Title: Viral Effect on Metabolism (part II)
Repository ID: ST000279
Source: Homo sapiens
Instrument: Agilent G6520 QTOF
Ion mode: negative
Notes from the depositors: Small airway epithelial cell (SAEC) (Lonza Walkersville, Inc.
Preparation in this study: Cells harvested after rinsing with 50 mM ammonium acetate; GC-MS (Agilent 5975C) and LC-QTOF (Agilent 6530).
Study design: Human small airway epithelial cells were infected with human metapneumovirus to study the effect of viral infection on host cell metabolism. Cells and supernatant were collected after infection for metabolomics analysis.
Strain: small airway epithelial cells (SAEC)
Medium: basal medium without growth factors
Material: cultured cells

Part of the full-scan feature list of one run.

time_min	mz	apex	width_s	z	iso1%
2.25	279.231	9.6e3	16	1	27
2.25	291.158	7.2e3	17	1	27
2.27	283.264	9.3e4	17	1	19
2.27	404.103	2.5e4	13	1	17
2.27	271.226	1.1e4	16	-	-
2.28	253.089	1.6e4	9	1	17
2.28	553.283	1.2e4	8	1	30
2.28	171.085	8.3e3	5	-	-
2.28	61.989	7.0e3	10	-	-
2.28	275.168	6.4e3	9	-	-
2.28	313.230	5.7e3	7	1	27
2.30	265.147	6.1e6	9	1	15
2.30	235.043	5.9e5	9	1	14
2.30	325.184	2.5e5	9	1	19
2.30	207.012	1.8e5	9	1	11
2.30	297.153	1.5e5	9	1	19
2.30	261.059	5.9e4	9	1	17
2.30	239.075	2.9e4	11	1	15
2.30	237.108	2.3e4	9	-	-
2.30	183.012	1.7e4	9	1	20
2.30	279.147	1.6e4	8	1	19
2.30	309.170	1.4e4	9	1	22
2.30	213.059	1.3e4	10	1	13
2.30	263.071	1.3e4	9	-	-
2.30	281.133	1.2e4	10	1	21
2.30	350.127	1.2e4	8	-	-
2.30	275.073	1.1e4	8	1	23
2.30	307.174	1.1e4	8	-	-
2.30	333.156	1.0e4	10	1	26
2.30	283.136	9.9e3	10	-	-
2.30	255.106	7.5e3	8	-	-
2.30	509.167	7.4e3	8	1	29
2.30	121.030	7.2e3	19	-	-
2.30	139.007	7.1e3	10	-	-
2.30	523.181	5.6e3	8	1	32
2.32	293.179	2.1e6	9	1	16
2.32	221.028	9.6e5	9	1	12
2.32	311.168	3.2e5	9	1	18
2.32	321.210	2.3e5	8	1	18
2.32	249.058	1.7e5	9	1	15
2.32	225.059	8.8e4	9	1	14
2.32	607.262	7.1e4	10	1	28
2.32	377.085	6.8e4	10	1	15
2.32	339.199	5.6e4	9	1	23
2.32	247.043	4.4e4	9	1	16
2.32	347.167	3.9e4	9	1	23
2.32	215.033	2.8e4	10	1	9
2.32	563.143	2.6e4	9	1	32
2.32	227.073	2.5e4	8	-	-
2.32	635.294	2.4e4	9	1	32
2.32	185.027	1.9e4	9	1	12
2.32	361.183	1.8e4	10	1	27
2.32	577.159	1.6e4	9	1	28
2.32	157.066	1.6e4	7	1	13
2.32	241.088	1.5e4	11	-	-
2.32	305.140	1.4e4	8	-	-
2.32	349.144	9.5e3	7	-	-
2.32	251.131	9.1e3	8	-	-
2.32	269.134	8.7e3	6	-	-
2.32	233.031	7.7e3	7	-	-
2.32	323.107	7.5e3	7	-	-
2.32	581.315	7.3e3	8	1	34
2.32	353.203	6.6e3	10	1	27
2.32	549.131	6.4e3	8	-	-
2.32	337.209	6.1e3	8	-	-
2.32	653.285	5.9e3	9	1	35
2.32	378.155	5.6e3	7	-	-
2.33	1033.988	1.1e4	136	1	23
2.33	165.023	7.5e3	4	-	-
2.33	125.008	6.4e3	9	-	-
2.33	116.928	5.8e3	11	-	-
2.35	119.035	9.5e4	165	1	7
2.35	982.991	7.1e4	13	1	22
2.35	966.997	5.6e4	15	1	20
2.35	966.000	4.2e4	16	-	-
2.35	996.011	2.6e4	15	1	23
2.35	940.001	1.3e4	12	1	21
2.35	955.971	8.2e3	15	1	23
2.37	820.574	2.4e4	4	1	56
2.37	794.548	1.2e4	4	1	41
2.37	847.600	9.0e3	3	1	70
2.37	806.593	8.1e3	5	1	55
2.38	818.583	3.7e4	4	-	-
2.38	761.578	3.5e4	6	-	-
2.38	790.557	3.1e4	5	1	46
2.38	816.574	2.5e4	5	1	46
2.38	844.605	2.1e4	4	1	54
2.38	762.570	1.9e4	6	-	-
2.38	764.556	1.4e4	8	-	-
2.38	804.603	1.3e4	4	-	-
2.38	776.575	1.3e4	5	1	56
2.38	788.543	9.0e3	5	1	48
2.38	759.566	6.1e3	6	1	47
2.38	802.586	5.6e3	4	-	-
2.42	233.154	2.0e4	5	1	21
2.42	439.077	8.1e3	5	-	-
2.48	367.105	1.8e4	6	1	14
2.48	607.263	1.6e4	7	1	31
2.48	404.104	1.1e4	6	1	20
2.48	529.158	5.7e3	6	1	24
